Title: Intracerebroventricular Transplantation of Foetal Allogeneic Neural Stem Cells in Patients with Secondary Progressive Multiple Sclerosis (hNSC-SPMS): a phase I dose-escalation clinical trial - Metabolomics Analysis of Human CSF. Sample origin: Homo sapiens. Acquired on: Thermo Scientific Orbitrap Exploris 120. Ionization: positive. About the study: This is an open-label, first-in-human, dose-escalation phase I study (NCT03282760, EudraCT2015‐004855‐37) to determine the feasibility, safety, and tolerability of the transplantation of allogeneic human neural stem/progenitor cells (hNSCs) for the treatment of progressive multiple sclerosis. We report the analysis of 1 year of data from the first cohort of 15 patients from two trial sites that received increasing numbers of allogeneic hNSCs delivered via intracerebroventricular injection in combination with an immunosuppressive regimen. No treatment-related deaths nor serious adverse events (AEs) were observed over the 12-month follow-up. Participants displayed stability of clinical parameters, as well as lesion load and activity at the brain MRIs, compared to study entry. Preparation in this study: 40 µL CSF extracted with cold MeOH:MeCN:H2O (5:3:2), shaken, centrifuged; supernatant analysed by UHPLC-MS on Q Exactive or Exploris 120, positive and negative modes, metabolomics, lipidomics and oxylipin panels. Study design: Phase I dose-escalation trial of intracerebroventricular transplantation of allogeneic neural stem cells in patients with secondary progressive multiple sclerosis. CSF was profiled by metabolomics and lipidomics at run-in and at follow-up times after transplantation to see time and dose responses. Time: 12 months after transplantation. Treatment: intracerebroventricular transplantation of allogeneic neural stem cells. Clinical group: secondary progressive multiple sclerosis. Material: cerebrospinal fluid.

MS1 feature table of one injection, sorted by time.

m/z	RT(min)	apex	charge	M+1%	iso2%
248.0589	2.45	6.7e5	-	-	-
315.0931	2.45	6.0e5	-	-	-
359.0285	2.45	3.9e5	1	35	-
382.0446	2.45	3.4e5	1	28	-
373.0804	2.45	2.3e5	-	-	-
740.1068	2.45	2.1e5	1	52	-
225.0429	2.45	1.7e5	-	-	-
301.0586	2.45	1.5e5	-	-	-
341.0181	2.45	1.4e5	-	-	-
75.0998	2.45	9.0e4	-	-	-
217.1046	2.45	8.8e4	-	-	-
556.1558	2.46	4.7e5	-	-	-
733.1473	2.46	1.7e5	-	-	-
401.2876	2.46	5.0e5	-	-	-
300.0613	2.46	1.4e5	-	-	-
170.0964	2.46	1.4e5	-	-	-
717.2290	2.46	1.0e5	-	-	-
357.2613	2.47	5.4e5	-	-	-
141.9587	2.47	8.6e4	-	-	-
521.1185	2.47	7.2e5	1	38	27
403.2328	2.47	6.6e5	-	-	-
313.2351	2.47	6.3e5	-	-	-
355.2845	2.47	4.3e5	-	-	-
390.3215	2.47	2.7e5	-	-	-
463.2645	2.47	2.6e5	-	-	-
87.0918	2.47	1.9e5	-	-	-
67.0416	2.47	1.2e5	-	-	-
539.1293	2.47	1.2e5	-	-	-
158.0964	2.47	1.1e5	-	-	-
114.0664	2.47	8.0e4	-	-	-
796.5801	2.47	7.1e4	-	-	-
105.0425	2.47	5.8e4	-	-	-
103.9555	2.47	4.9e5	-	-	-
547.0593	2.47	2.2e5	-	-	-
110.5218	2.47	1.4e5	-	-	-
79.0291	2.47	1.0e5	-	-	-
184.9855	2.47	1.0e5	-	-	-
88.1122	2.47	7.2e4	-	-	-
88.0758	2.47	6.4e4	-	-	-
69.0447	2.48	1.9e5	-	-	-
240.1661	2.48	5.7e4	-	-	-
789.6163	2.48	5.1e4	-	-	-
501.1077	2.48	3.4e5	1	26	31
845.1135	2.48	1.0e5	1	77	-
269.2085	2.48	7.4e4	-	-	-
109.0226	2.48	7.1e4	-	-	-
80.0495	2.49	6.2e5	-	-	-
363.9298	2.49	7.7e4	-	-	-
100.0759	2.49	7.3e4	-	-	-
811.6694	2.49	6.6e4	1	40	-
304.8944	2.49	4.9e4	-	-	-
226.1590	2.49	6.5e5	-	-	-
493.3615	2.49	9.1e4	-	-	-
479.0815	2.49	8.0e4	-	-	-
337.0750	2.49	6.3e4	-	-	-
118.5278	2.49	6.0e4	-	-	-
367.2456	2.49	4.3e4	-	-	-
569.2513	2.50	2.5e5	-	-	-
105.9537	2.50	2.4e5	-	-	-
371.1830	2.50	2.0e5	-	-	-
912.1972	2.50	8.6e4	1	70	-
795.5752	2.50	7.7e4	-	-	-
841.1551	2.50	7.2e4	-	-	-
778.2315	2.50	7.1e4	-	-	-
842.1558	2.50	6.8e4	-	-	-
150.1277	2.50	6.6e4	-	-	-
811.6032	2.50	5.5e4	-	-	-
131.5336	2.50	5.0e4	-	-	-
283.2632	2.50	4.6e4	-	-	-
542.1035	2.50	4.3e4	-	-	-
113.0711	2.50	5.6e5	-	-	-
124.0870	2.50	4.1e5	-	-	-
83.0605	2.50	3.9e5	-	-	-
427.2668	2.50	3.1e5	1	26	-
523.1829	2.50	2.2e5	1	29	-
110.5219	2.50	1.0e5	-	-	-
495.2545	2.50	8.1e4	-	-	-
130.5334	2.50	5.6e4	-	-	-
125.0711	2.50	5.6e4	-	-	-
809.0849	2.50	5.5e4	-	-	-
836.1993	2.50	5.2e4	1	73	-
499.9049	2.51	4.8e4	-	-	-
422.8821	2.51	4.4e4	-	-	-
283.2243	2.51	1.3e5	-	-	-
635.1479	2.51	1.2e5	1	42	-
147.9774	2.51	1.1e5	-	-	-
487.3245	2.51	9.7e4	-	-	-
683.4346	2.51	6.0e4	-	-	-
299.2581	2.51	4.2e4	-	-	-
560.1317	2.52	1.3e5	-	-	-
522.1499	2.52	4.5e4	1	41	-
624.8479	2.52	4.3e4	-	-	-
612.2003	2.52	1.7e5	-	-	-
443.2981	2.52	1.6e5	-	-	-
593.1581	2.52	1.1e5	-	-	-
639.4086	2.52	1.0e5	1	37	-
629.1958	2.52	7.6e4	-	-	-
630.1927	2.52	5.9e4	1	44	-
575.1267	2.52	4.9e4	-	-	-
711.1285	2.52	3.4e5	1	53	38
399.2718	2.52	1.8e5	-	-	-
501.1078	2.52	7.0e4	-	-	-
634.4528	2.52	6.9e4	-	-	-
706.1738	2.52	5.4e4	-	-	-
355.2456	2.53	1.1e5	-	-	-
617.1555	2.53	8.1e4	1	59	46
777.2331	2.53	7.1e4	-	-	-
103.9555	2.53	6.5e5	-	-	-
540.8897	2.53	1.9e5	-	-	-
449.0788	2.53	1.8e5	-	-	-
471.0607	2.53	1.2e5	-	-	-
420.8850	2.53	1.2e5	-	-	-
595.3820	2.53	1.0e5	-	-	-
488.8726	2.53	8.4e4	-	-	-
613.2004	2.53	8.3e4	1	56	34
171.1491	2.53	7.9e4	-	-	-
590.4266	2.53	7.8e4	-	-	-
123.9645	2.54	6.2e5	-	-	-
781.1883	2.54	2.9e5	1	64	48
551.3559	2.54	1.5e5	1	26	-
546.4004	2.54	6.1e4	-	-	-
556.8602	2.54	5.7e4	-	-	-
784.1869	2.54	6.4e4	1	45	-
166.0975	2.54	4.5e4	-	-	-
561.1110	2.55	6.2e5	1	42	22
105.9537	2.55	3.0e5	-	-	-
507.3295	2.55	2.4e5	1	26	-
401.2299	2.55	2.3e5	-	-	-
621.0779	2.55	1.1e5	1	56	38
776.2326	2.55	1.0e5	-	-	-
651.1250	2.55	9.5e4	1	51	53
783.1667	2.55	8.0e4	1	67	51
688.1620	2.55	7.1e4	-	-	-
502.3742	2.55	6.2e4	-	-	-
934.2043	2.55	6.0e4	-	-	-
591.4082	2.55	5.9e4	-	-	-
303.2530	2.55	3.7e5	-	-	-
618.1017	2.55	3.6e5	1	44	-
285.2425	2.55	3.2e5	1	18	-
463.3032	2.55	2.8e5	1	28	-
691.0447	2.55	1.8e5	1	49	-
554.1762	2.55	9.1e4	-	-	-
437.1936	2.55	7.9e4	1	39	-
547.3823	2.55	7.9e4	-	-	-
693.1178	2.55	7.3e4	1	64	-
458.3478	2.55	4.8e4	-	-	-
920.1517	2.55	4.7e4	1	58	-
781.0140	2.55	4.6e4	-	-	-
578.3640	2.55	4.4e4	-	-	-
623.0573	2.56	2.9e5	1	53	37
419.2770	2.56	2.9e5	1	25	-
399.2143	2.56	1.9e5	1	29	-
713.0265	2.56	8.3e4	-	-	-
689.1619	2.56	6.3e4	1	60	-
427.2207	2.56	4.9e4	-	-	-
375.2507	2.56	2.6e5	1	22	-
431.0681	2.56	1.9e5	1	38	27
493.0427	2.56	1.3e5	-	-	-
503.3558	2.56	1.1e5	-	-	-
561.1285	2.56	7.9e4	-	-	-
110.5219	2.56	7.0e4	-	-	-
556.3511	2.56	5.2e4	-	-	-
373.2948	2.56	5.0e4	-	-	-
363.2506	2.56	2.0e5	1	22	-
539.0481	2.56	1.6e5	-	-	-
637.1091	2.56	1.4e5	1	47	-
632.1541	2.56	7.3e4	-	-	-
523.1827	2.56	6.9e4	-	-	-
498.4004	2.56	5.7e4	-	-	-
459.3295	2.57	2.0e5	-	-	-
714.1261	2.57	6.1e4	-	-	-
454.3741	2.57	5.4e4	-	-	-
454.2779	2.57	2.2e5	-	-	-
854.2294	2.57	1.7e5	1	41	-
415.3034	2.58	3.5e5	1	26	-
355.0700	2.58	7.4e5	1	30	22
168.0550	2.58	5.0e5	-	-	-
177.0397	2.58	2.9e5	-	-	-
264.0902	2.58	2.3e5	-	-	-
338.1092	2.58	1.8e5	-	-	-
249.0585	2.58	1.7e5	-	-	-
517.0502	2.58	1.5e5	-	-	-
174.0401	2.58	1.3e5	-	-	-
360.3627	2.58	9.3e4	-	-	-
341.2663	2.58	9.0e4	-	-	-
301.0763	2.58	6.3e4	-	-	-
322.0777	2.59	6.8e5	-	-	-
150.0444	2.59	4.1e5	-	-	-
543.0719	2.59	3.9e5	-	-	-
270.9777	2.59	2.8e5	-	-	-
73.0465	2.59	2.8e5	-	-	-
207.0868	2.59	1.4e5	-	-	-
229.1411	2.59	8.7e4	-	-	-
484.1505	2.59	6.0e5	-	-	-
713.1071	2.59	4.2e5	1	41	37
300.0610	2.59	4.0e5	-	-	-
508.1890	2.59	3.6e5	1	29	-
191.0710	2.59	2.9e5	-	-	-
282.0510	2.59	2.8e5	-	-	-
702.8640	2.59	2.6e5	-	-	-
